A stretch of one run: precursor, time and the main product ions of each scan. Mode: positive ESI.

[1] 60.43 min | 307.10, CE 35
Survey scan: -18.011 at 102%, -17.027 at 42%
# mass/charge	RA
126.989	72
144.955	280
174.201	110
181.080	64
182.997	59
190.129	39
199.153	43
211.026	107
222.988	118
229.108	57
235.185	76
241.068	66
242.975	67
246.030	37
253.034	42
261.057	124
263.290	51
271.004	189
279.192	82
289.070	999
289.986	63
297.891	53

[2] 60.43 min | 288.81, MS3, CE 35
# mass/charge	RA
127.023	314
233.272	371
237.386	780
253.267	999
271.408	336

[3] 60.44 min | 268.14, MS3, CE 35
# mass/charge	RA
166.190	13
184.121	36
212.093	999
252.299	26

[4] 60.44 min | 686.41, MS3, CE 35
# mass/charge	RA
351.228	156
389.336	92
401.025	238
474.602	79
497.214	67
513.987	108
530.193	62
532.438	179
573.296	267
584.563	121
598.211	82
615.387	220
624.352	89
640.207	79
641.249	131
642.475	197
650.575	88
655.500	94
658.380	170
659.098	66
668.369	999
681.143	65

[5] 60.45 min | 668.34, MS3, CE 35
# mass/charge	RA
288.260	69
336.845	61
347.051	114
401.080	206
440.708	52
456.643	136
484.632	142
496.522	69
497.523	259
502.698	77
514.356	518
537.626	101
597.461	999
623.287	134
640.584	328
650.351	340
651.134	465

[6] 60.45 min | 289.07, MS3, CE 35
# mass/charge	RA
183.018	259
191.041	153
207.171	129
209.513	72
223.170	64
232.908	194
253.204	266
271.311	999
272.379	469
275.151	431

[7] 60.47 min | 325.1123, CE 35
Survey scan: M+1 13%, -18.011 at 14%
# mass/charge	RA
126.944	22
144.924	30
162.909	70
205.110	14
212.098	28
213.053	12
216.982	37
222.937	29
228.971	11
246.940	11
251.015	13
252.948	87
258.887	89
265.171	12
268.142	999
269.198	369
271.085	141
279.141	26
281.291	14
288.259	142
288.862	684
307.135	182

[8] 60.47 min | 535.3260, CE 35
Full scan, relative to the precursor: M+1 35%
# mass/charge	RA
236.959	104
307.244	26
307.947	31
337.232	40
365.323	37
371.962	50
372.902	49
382.082	46
416.118	33
435.181	77
445.121	39
461.388	48
463.089	37
471.092	82
479.263	36
481.186	200
489.130	271
497.267	163
499.193	999
516.543	193
517.271	258
517.990	55

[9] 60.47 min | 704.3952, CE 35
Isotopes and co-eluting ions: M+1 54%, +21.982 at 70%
# mass/charge	RA
438.130	15
466.728	26
513.966	111
532.427	68
534.043	71
535.386	14
585.932	18
591.074	57
598.338	45
603.549	61
614.784	32
641.378	13
651.251	17
659.440	15
668.345	446
669.342	58
676.562	136
686.400	999
687.232	48

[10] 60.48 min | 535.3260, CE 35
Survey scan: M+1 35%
# mass/charge	RA
325.936	102
391.932	80
404.220	48
411.033	66
433.031	140
446.807	226
466.095	41
490.339	84
492.021	77
493.651	42
500.205	475
504.250	131
518.042	999

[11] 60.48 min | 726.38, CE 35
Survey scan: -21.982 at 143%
# mass/charge	RA
527.312	24
536.300	45
541.821	22
549.940	53
572.458	40
594.322	34
610.403	31
620.614	29
626.375	35
636.662	104
638.640	136
641.089	23
642.670	43
654.448	130
655.447	24
664.413	52
682.462	999
683.427	103
690.387	51
698.530	428
708.541	392
709.636	124

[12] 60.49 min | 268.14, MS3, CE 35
# mass/charge	RA
212.109	999
252.207	65

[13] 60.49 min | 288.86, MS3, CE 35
# mass/charge	RA
171.029	421
205.246	999
234.185	517

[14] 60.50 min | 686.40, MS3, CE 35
# mass/charge	RA
408.223	23
419.282	39
456.967	33
484.365	30
514.243	118
530.354	66
532.324	30
555.398	32
567.701	23
573.283	301
585.398	51
597.192	88
615.126	93
624.072	31
624.683	23
629.339	40
641.377	28
642.526	120
650.770	96
658.312	101
668.334	999
669.225	119

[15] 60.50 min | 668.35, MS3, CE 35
# mass/charge	RA
273.337	88
286.357	105
357.001	72
373.429	42
399.467	116
401.163	204
456.486	164
457.169	40
474.454	56
484.264	125
502.108	44
514.506	251
555.678	28
569.261	91
597.314	999
606.611	42
622.491	219
623.599	30
640.377	365
650.422	335
651.221	376

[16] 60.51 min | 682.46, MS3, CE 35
# mass/charge	RA
229.756	11
298.747	19
349.906	18
479.373	17
483.406	13
496.514	13
507.457	40
548.214	29
580.281	54
598.794	40
608.661	59
610.317	124
620.437	144
638.559	999
639.427	334
654.438	420
655.526	62
664.458	255
665.471	120

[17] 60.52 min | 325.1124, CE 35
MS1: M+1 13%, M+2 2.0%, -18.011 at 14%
# mass/charge	RA
144.966	40
162.926	95
181.111	16
184.122	10
192.988	16
212.108	22
229.114	15
235.224	11
237.049	11
241.064	30
252.932	82
258.717	132
268.176	854
269.202	512
271.086	232
278.187	13
279.187	27
281.236	19
288.240	119
288.877	999
307.081	268
307.733	14

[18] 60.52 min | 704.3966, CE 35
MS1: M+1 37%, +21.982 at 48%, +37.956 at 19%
# mass/charge	RA
433.403	31
474.987	16
502.128	15
514.389	25
524.213	13
532.597	12
533.216	25
563.286	11
570.356	18
573.461	14
584.248	11
585.263	26
591.347	44
598.045	18
642.682	21
651.208	11
658.589	27
659.310	48
660.560	12
668.443	503
676.401	81
686.391	999

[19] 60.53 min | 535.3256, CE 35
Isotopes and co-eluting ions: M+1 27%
# mass/charge	RA
405.438	226
454.545	85
482.221	125
493.781	385
502.828	128
517.368	72
518.546	999
527.655	250

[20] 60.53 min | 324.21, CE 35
# mass/charge	RA
212.176	21
268.203	999
306.233	25

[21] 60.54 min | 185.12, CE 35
# mass/charge	RA
134.963	41
141.026	40
144.088	120
157.146	100
166.974	999

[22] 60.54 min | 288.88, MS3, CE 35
# mass/charge	RA
126.922	256
229.147	308
271.390	999

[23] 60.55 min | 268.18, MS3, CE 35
# mass/charge	RA
212.107	999
213.264	174
231.338	98
252.179	82

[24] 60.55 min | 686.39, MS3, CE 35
# mass/charge	RA
437.275	147
473.899	117
486.318	70
555.405	30
568.181	156
585.046	77
598.528	38
615.164	152
641.374	64
642.663	126
668.569	999
669.963	142

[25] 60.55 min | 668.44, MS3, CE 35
# mass/charge	RA
269.228	27
271.133	47
343.454	42
384.301	35
388.297	68
429.545	54
457.436	35
484.307	273
497.080	64
514.227	473
520.259	51
536.819	91
555.379	85
567.370	70
569.269	74
580.347	111
597.407	999
623.221	137
629.897	35
640.513	463
650.492	367
651.397	170

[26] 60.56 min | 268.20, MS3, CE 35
# mass/charge	RA
212.128	999
252.233	51

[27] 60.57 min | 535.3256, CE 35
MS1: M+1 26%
# mass/charge	RA
198.206	271
372.017	999
373.343	326
441.376	145
445.853	92
452.995	435
476.449	341
500.052	327
518.042	650
524.391	245

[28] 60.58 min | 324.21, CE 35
# mass/charge	RA
264.205	12
268.172	999
288.130	16
289.264	14
306.226	19

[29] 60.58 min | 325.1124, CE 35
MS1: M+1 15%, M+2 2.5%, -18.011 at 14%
# mass/charge	RA
162.966	35
163.823	50
193.836	77
212.965	35
228.182	37
233.205	34
235.960	50
245.259	38
254.015	36
259.928	69
263.252	51
268.186	204
269.190	999
270.308	109
272.060	126
285.248	42
288.907	44
289.957	474
291.293	41
298.128	42
308.248	272
309.145	52

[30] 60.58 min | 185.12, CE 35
# mass/charge	RA
129.044	45
139.116	80
140.892	24
167.066	999

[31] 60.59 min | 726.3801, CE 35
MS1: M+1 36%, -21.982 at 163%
# mass/charge	RA
462.098	24
537.228	25
541.499	46
582.620	19
597.360	24
613.506	35
620.556	42
638.399	269
639.556	50
654.395	113
655.014	37
655.674	22
664.620	249
666.343	23
682.419	999
683.538	276
698.573	395
699.621	93
707.207	69
708.594	442
709.643	49
717.153	31

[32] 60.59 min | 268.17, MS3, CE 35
# mass/charge	RA
184.148	12
212.094	999
240.228	11
252.072	87

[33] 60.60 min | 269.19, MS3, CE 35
# mass/charge	RA
173.974	16
184.113	65
212.009	401
213.124	999
253.005	42

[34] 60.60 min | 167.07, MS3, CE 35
# mass/charge	RA
81.114	124
85.157	212
96.744	145
111.006	282
121.290	134
124.836	359
139.128	999
149.470	313

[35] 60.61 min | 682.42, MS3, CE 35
# mass/charge	RA
597.604	465
610.788	464
638.695	447
654.375	999
655.101	95

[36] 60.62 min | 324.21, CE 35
# mass/charge	RA
212.138	34
268.168	999
306.255	46

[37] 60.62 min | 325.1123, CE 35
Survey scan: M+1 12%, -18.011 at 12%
# mass/charge	RA
128.032	110
136.007	50
145.032	132
183.137	102
214.095	72
215.137	404
219.755	80
228.168	179
230.275	154
234.931	59
248.112	194
252.268	63
259.717	275
268.003	357
269.286	999
270.271	976
271.859	524
284.075	50
289.981	997
308.152	931
311.183	195

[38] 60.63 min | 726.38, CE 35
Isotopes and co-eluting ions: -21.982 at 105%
# mass/charge	RA
473.984	105
523.429	35
611.305	170
620.889	180
621.625	62
637.655	56
638.427	82
654.632	170
655.558	128
664.639	85
681.572	352
682.381	568
683.625	39
698.629	381
699.642	316
701.782	111
708.256	999
709.318	468
716.211	68

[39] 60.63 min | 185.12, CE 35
# mass/charge	RA
108.994	19
139.111	82
140.962	27
143.070	65
144.003	16
148.997	272
155.036	30
167.020	999
175.948	30

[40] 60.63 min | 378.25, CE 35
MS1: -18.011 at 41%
# mass/charge	RA
112.881	116
122.945	88
132.854	68
154.989	94
167.040	79
179.147	105
188.844	79
197.058	62
221.162	86
230.904	62
267.297	107
288.162	164
306.028	118
311.327	117
328.935	70
331.222	65
332.002	96
336.409	101
342.117	267
342.887	211
360.172	999
361.161	434

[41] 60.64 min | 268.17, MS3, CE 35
# mass/charge	RA
184.246	12
212.133	999
238.340	10
252.253	63

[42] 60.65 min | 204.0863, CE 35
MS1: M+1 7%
# mass/charge	RA
83.986	12
95.890	199
96.906	27
110.038	16
113.948	595
126.054	243
127.043	15
137.981	275
144.036	109
145.011	13
149.966	77
156.038	163
162.106	16
162.938	18
167.933	999
186.037	345

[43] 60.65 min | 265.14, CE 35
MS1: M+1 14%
# mass/charge	RA
125.029	33
134.975	35
144.858	44
148.957	15
160.082	11
163.057	205
181.088	259
182.966	32
187.187	32
189.112	11
190.982	21
201.061	101
203.163	99
205.096	156
209.205	65
211.035	24
219.119	248
221.245	47
229.131	754
235.052	103
237.190	25
247.027	999

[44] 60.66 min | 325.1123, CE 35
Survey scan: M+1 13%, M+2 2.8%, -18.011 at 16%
# mass/charge	RA
98.917	37
143.106	37
164.024	48
225.050	47
236.202	38
248.139	120
254.013	141
259.073	156
266.023	154
266.776	31
268.256	264
269.209	799
270.240	539
271.886	290
280.147	53
282.733	95
288.192	49
289.869	999
294.795	43
295.917	38
308.092	499
309.117	326

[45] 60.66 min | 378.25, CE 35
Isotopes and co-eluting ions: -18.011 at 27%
# mass/charge	RA
125.121	78
141.164	172
144.883	218
147.116	78
151.075	163
155.164	91
169.122	88
175.226	159
183.027	121
198.182	165
199.125	114
217.263	130
219.018	105
274.197	134
285.303	134
288.283	227
300.142	170
329.149	249
333.138	93
342.743	999
360.224	685
360.983	509

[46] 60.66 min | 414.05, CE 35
# mass/charge	RA
168.029	86
237.039	104
241.216	74
245.273	79
269.250	58
277.934	57
293.360	73
301.263	87
302.323	45
303.107	42
324.106	999
325.245	40
327.224	46
338.171	48
339.293	45
353.283	47
358.868	47
370.297	79
378.202	107
379.137	41
395.255	590
396.138	263

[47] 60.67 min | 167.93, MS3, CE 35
# mass/charge	RA
97.898	45
107.947	20
108.868	71
109.980	999
121.970	178
125.993	879
126.959	225
137.915	219
150.026	821
151.116	43

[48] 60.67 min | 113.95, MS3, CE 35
# mass/charge	RA
73.138	29
95.926	999

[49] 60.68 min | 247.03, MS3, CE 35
# mass/charge	RA
85.013	37
121.123	10
123.039	16
136.896	29
151.046	31
160.184	24
173.077	23
174.997	13
177.173	12
177.910	15
178.986	23
187.158	621
187.974	30
201.134	114
203.318	208
205.111	122
218.984	104
227.467	19
229.109	999
229.938	36

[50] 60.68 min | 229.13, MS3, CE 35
# mass/charge	RA
120.843	13
154.960	26
172.946	68
183.072	13
186.048	66
187.223	66
201.194	999
211.193	25

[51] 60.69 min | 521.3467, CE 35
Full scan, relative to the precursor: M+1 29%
# mass/charge	RA
135.960	173
192.933	98
299.865	217
334.854	173
341.289	217
358.298	323
387.441	129
403.374	292
419.044	104
430.819	93
431.506	503
433.335	130
447.766	92
449.454	73
457.316	112
463.460	98
475.281	224
485.288	999
492.352	230
494.129	116
502.716	361
503.400	445

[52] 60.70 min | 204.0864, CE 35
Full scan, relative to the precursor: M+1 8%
# mass/charge	RA
95.939	196
96.967	19
109.997	30
113.896	621
121.940	20
125.992	247
126.996	33
137.939	248
143.994	188
145.007	32
150.046	122
155.930	229
161.985	23
162.938	10
167.892	999
186.108	318

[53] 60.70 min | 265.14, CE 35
# mass/charge	RA
102.898	12
119.090	15
148.991	10
155.170	23
163.028	146
165.003	17
166.919	68
181.062	308
187.028	133
201.232	30
202.985	36
205.144	105
208.836	55
211.111	20
219.111	93
221.206	68
222.959	25
229.125	491
235.168	88
247.071	999

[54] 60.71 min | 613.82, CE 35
# mass/charge	RA
283.174	117
418.005	292
505.030	440
528.478	999
577.822	144

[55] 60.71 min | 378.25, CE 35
# mass/charge	RA
138.944	87
144.890	126
149.051	84
198.119	194
201.229	113
222.814	143
237.021	79
258.168	88
273.310	67
286.104	65
288.172	772
289.105	157
291.103	77
300.309	119
320.378	68
333.215	67
342.078	232
343.373	71
348.156	65
360.334	999
361.164	544
369.276	253

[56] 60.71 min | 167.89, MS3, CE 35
# mass/charge	RA
68.737	17
71.896	18
97.829	54
108.881	37
109.957	999
122.001	70
123.917	16
126.063	463
126.991	180
137.898	187
140.073	24
150.005	517

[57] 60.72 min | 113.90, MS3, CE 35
# mass/charge	RA
95.924	999

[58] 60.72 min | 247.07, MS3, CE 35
# mass/charge	RA
135.124	117
137.191	21
156.986	74
159.006	31
162.940	62
173.304	52
187.054	292
201.134	76
203.030	189
205.258	26
229.187	999

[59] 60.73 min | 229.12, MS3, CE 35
# mass/charge	RA
172.974	23
187.136	55
201.036	999
211.142	89

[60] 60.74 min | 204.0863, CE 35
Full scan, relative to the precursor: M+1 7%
# mass/charge	RA
67.980	11
95.860	192
96.899	29
113.980	684
121.948	20
125.932	238
126.895	24
137.902	250
143.927	182
144.996	27
149.936	111
155.935	217
161.976	28
162.924	21
167.947	999
186.070	338

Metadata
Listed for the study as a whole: food metagenome, blank sample
Instrument: LTQ-FT (Thermo Fisher Scientific)
Sample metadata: organism: food metagenome; food: Honey
Data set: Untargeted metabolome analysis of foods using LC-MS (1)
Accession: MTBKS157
